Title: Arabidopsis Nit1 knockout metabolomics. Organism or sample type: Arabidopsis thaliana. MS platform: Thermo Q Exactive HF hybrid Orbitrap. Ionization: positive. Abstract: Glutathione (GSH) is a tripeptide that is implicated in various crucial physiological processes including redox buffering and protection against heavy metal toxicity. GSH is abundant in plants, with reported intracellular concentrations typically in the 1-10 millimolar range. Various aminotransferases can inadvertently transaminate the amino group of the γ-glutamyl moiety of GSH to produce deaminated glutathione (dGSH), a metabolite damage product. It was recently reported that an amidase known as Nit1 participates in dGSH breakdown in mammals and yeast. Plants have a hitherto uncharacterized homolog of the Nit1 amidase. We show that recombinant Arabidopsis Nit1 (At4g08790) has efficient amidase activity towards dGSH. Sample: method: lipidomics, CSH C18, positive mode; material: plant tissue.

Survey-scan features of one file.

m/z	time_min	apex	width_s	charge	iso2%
413.267	9.22	1.7e6	4	1	-
209.081	9.22	1.1e6	4	-	-
191.071	9.22	9.6e5	3	-	-
324.217	9.23	9.2e5	4	1	-
141.001	9.24	3.7e6	4	-	-
216.923	9.24	5.2e5	6	-	-
214.074	9.24	6.3e5	6	-	-
125.366	9.26	5.0e6	3	3	-
782.719	9.26	3.6e6	5	1	-
125.699	9.26	3.4e6	3	-	-
125.591	9.26	2.1e6	3	-	-
125.480	9.26	2.0e6	3	3	-
125.810	9.26	1.9e6	3	-	-
125.369	9.26	1.9e6	3	-	-
282.574	9.26	1.7e6	3	2	-
282.324	9.26	1.7e6	3	-	-
282.074	9.26	1.5e6	3	-	-
1156.331	9.26	1.4e6	4	1	81
1181.328	9.26	1.2e6	4	1	35
282.824	9.26	1.2e6	3	2	-
1155.327	9.26	1.1e6	5	-	-
1130.463	9.26	1.1e6	3	-	-
1179.327	9.26	1.1e6	5	1	-
1129.171	9.26	1.1e6	3	1	60
282.584	9.26	9.4e5	3	2	-
282.334	9.26	8.7e5	4	-	-
1114.293	9.26	8.2e5	3	1	56
282.084	9.26	8.1e5	3	-	-
1129.436	9.26	7.4e5	3	1	-
282.833	9.26	6.4e5	3	-	-
1113.292	9.26	6.3e5	3	-	-
1199.394	9.26	5.9e5	2	-	-
492.406	9.26	5.7e5	2	-	-
214.102	9.28	1.3e6	6	-	-
191.665	9.29	4.2e6	3	2	-
191.910	9.29	3.7e6	3	-	-
787.580	9.29	2.3e6	5	1	22
191.915	9.29	2.3e6	3	-	-
463.358	9.29	1.1e6	2	-	-
829.566	9.29	1.1e6	4	1	40
667.547	9.29	8.0e5	3	1	-
793.663	9.29	7.4e5	2	-	-
557.435	9.29	7.3e5	2	-	-
794.682	9.29	7.3e5	3	-	-
233.112	9.29	7.0e5	9	-	-
531.421	9.29	6.3e5	4	-	-
772.518	9.29	6.1e5	4	-	-
839.592	9.29	5.9e5	1	-	-
395.295	9.29	5.8e5	2	-	-
760.852	9.29	5.0e5	4	-	-
767.588	9.29	1.2e6	5	-	-
599.483	9.29	8.6e5	3	-	-
766.263	9.29	6.0e5	3	-	-
151.076	9.30	1.2e6	5	-	-
353.248	9.30	5.9e5	4	-	-
915.687	9.31	7.6e5	4	-	-
395.368	9.31	6.5e5	4	1	-
964.840	9.32	1.6e6	3	1	34
679.619	9.32	1.1e6	3	1	-
938.818	9.32	1.0e6	2	1	-
916.686	9.32	8.7e5	2	-	-
744.666	9.32	7.1e5	3	-	-
880.719	9.34	2.1e6	4	1	27
786.749	9.34	9.9e5	5	1	19
543.494	9.34	7.4e5	6	1	-
657.602	9.35	5.1e5	4	-	-
214.101	9.36	1.2e6	5	-	-
279.153	9.36	9.3e5	4	-	-
706.651	9.37	3.5e6	6	1	14
656.599	9.37	1.0e6	4	-	-
885.674	9.37	7.1e5	3	1	-
711.606	9.37	5.5e5	4	1	-
916.798	9.37	5.4e5	3	1	28
994.860	9.39	1.0e6	5	1	27
920.772	9.39	8.5e5	4	1	-
999.816	9.40	6.3e5	5	-	-
149.017	9.43	5.1e5	11	-	-
644.599	9.45	2.0e6	4	1	10
414.270	9.45	7.6e5	10	-	-
150.027	9.47	3.4e6	4	-	-
413.267	9.47	2.5e6	10	-	-
856.741	9.47	7.1e5	5	1	19
324.217	9.48	1.2e6	12	-	-
160.076	9.49	2.5e6	3	1	-
317.115	9.49	5.8e5	10	1	-
141.001	9.52	4.2e6	30	-	-
214.102	9.52	1.4e6	9	-	-
214.106	9.52	5.3e5	14	-	-
163.133	9.52	1.9e6	95	-	-
214.080	9.53	1.7e6	20	-	-
1024.871	9.53	6.9e5	4	1	28
727.674	9.54	4.7e6	4	1	15
704.708	9.54	2.4e6	4	1	13
387.399	9.54	5.7e5	4	-	-
995.863	9.54	5.6e5	5	-	-
743.648	9.54	5.5e5	4	1	-
483.493	9.54	5.0e5	4	1	-
896.789	9.55	1.4e6	4	1	24
214.102	9.56	1.3e6	10	-	-
1068.351	9.57	1.2e6	4	1	102
982.811	9.57	7.1e5	4	1	-
670.614	9.57	5.4e5	4	1	-
1021.800	9.60	3.0e6	4	1	23
772.698	9.60	2.2e6	4	1	17
679.619	9.60	1.5e6	8	-	-
477.446	9.60	1.4e6	3	1	-
780.666	9.60	1.2e6	4	1	14
749.624	9.60	9.9e5	4	1	17
682.651	9.60	9.8e5	4	1	8
981.807	9.60	8.2e5	4	-	-
964.849	9.60	7.5e5	9	-	-
369.352	9.60	7.0e5	4	1	-
676.604	9.60	2.4e6	4	1	12
681.559	9.60	1.7e6	4	1	-
381.352	9.60	1.5e6	5	1	-
844.740	9.60	6.5e5	7	1	-
969.803	9.60	6.3e5	12	1	31
777.653	9.60	5.4e5	4	1	17
133.590	9.63	7.1e5	4	3	-
133.701	9.63	5.3e5	4	3	-
896.676	9.63	5.5e5	4	1	26
812.639	9.65	1.2e6	4	1	19
795.612	9.65	1.1e6	3	1	21
1036.871	9.65	5.6e5	13	-	-
658.614	9.67	7.7e5	6	1	-
214.074	9.68	6.6e5	23	-	-
209.081	9.69	1.8e6	15	-	-
940.835	9.69	7.0e5	3	1	33
611.556	9.69	6.6e5	6	1	-
902.730	9.70	3.3e6	6	1	10
891.685	9.70	7.0e5	4	1	33
966.853	9.70	5.2e5	5	-	-
994.860	9.72	2.8e6	5	1	26
999.815	9.72	1.6e6	6	1	-
191.071	9.72	1.3e6	8	-	-
964.850	9.72	8.7e5	4	1	-
704.636	9.72	6.4e5	4	-	-
969.805	9.72	5.9e5	4	1	32
414.270	9.75	5.8e5	16	-	-
731.654	9.75	5.2e5	3	1	-
1008.877	9.75	5.1e5	6	1	39
927.743	9.80	3.1e6	4	1	24
924.792	9.80	1.8e6	4	-	-
708.667	9.80	9.7e5	5	-	-
966.827	9.83	1.1e6	5	1	28
684.658	9.83	6.0e5	7	-	-
709.669	9.83	5.4e5	5	1	-
676.604	9.84	9.8e5	4	1	17
682.651	9.85	3.8e6	8	1	-
817.760	9.85	2.7e6	4	1	21
857.752	9.85	2.6e6	4	1	31
673.593	9.85	1.7e6	5	1	8
834.787	9.85	1.1e6	4	1	28
1022.891	9.85	5.8e5	6	1	37
381.352	9.85	5.3e5	4	-	-
687.607	9.88	1.2e6	8	1	-
992.880	9.88	5.5e5	7	1	27
812.729	9.89	4.0e6	4	1	20
817.685	9.89	8.4e5	4	1	11
160.076	9.89	6.2e5	4	-	-
545.509	9.89	2.0e6	3	1	-
257.227	9.91	8.8e5	4	1	-
297.258	9.91	2.0e6	4	1	-
1143.370	9.91	1.5e6	3	1	66
1142.369	9.91	1.2e6	3	-	-
271.242	9.91	6.9e5	5	1	-
327.305	9.91	6.8e5	6	-	-
285.258	9.91	5.9e5	4	-	-
664.603	9.92	1.4e6	4	1	-
369.352	9.92	1.0e6	4	-	-
214.106	9.92	6.6e5	33	-	-
205.195	9.92	6.5e5	4	1	-
214.102	9.93	1.4e6	26	-	-
424.794	9.93	6.6e5	3	2	-
203.180	9.94	1.9e6	4	1	-
191.180	9.94	1.4e6	4	-	-
217.195	9.94	9.2e5	4	-	-
725.564	9.94	6.6e5	6	1	12
884.771	9.94	5.2e5	3	1	-
299.274	9.94	5.0e5	4	-	-
712.600	9.96	6.1e5	5	-	-
214.074	9.98	6.6e5	5	-	-
672.630	10.00	2.5e6	3	1	13
722.682	10.00	7.6e5	7	1	-
413.267	10.01	2.4e6	4	1	3
477.446	10.01	1.5e6	3	1	-
775.717	10.01	1.0e6	3	-	-
779.669	10.01	8.2e5	3	1	10
545.509	10.01	4.3e6	3	1	9
817.684	10.01	1.1e6	3	1	21
226.952	10.01	7.5e5	11	-	-
216.923	10.02	6.7e5	8	-	-
214.080	10.03	1.7e6	18	-	-
381.352	10.08	1.2e6	4	1	-
710.681	10.08	1.0e6	3	1	-
903.743	10.08	3.9e6	4	1	21
774.713	10.08	2.2e6	4	1	20
687.609	10.08	1.8e6	3	1	16
851.711	10.08	1.3e6	4	1	21
839.669	10.08	1.3e6	4	1	24
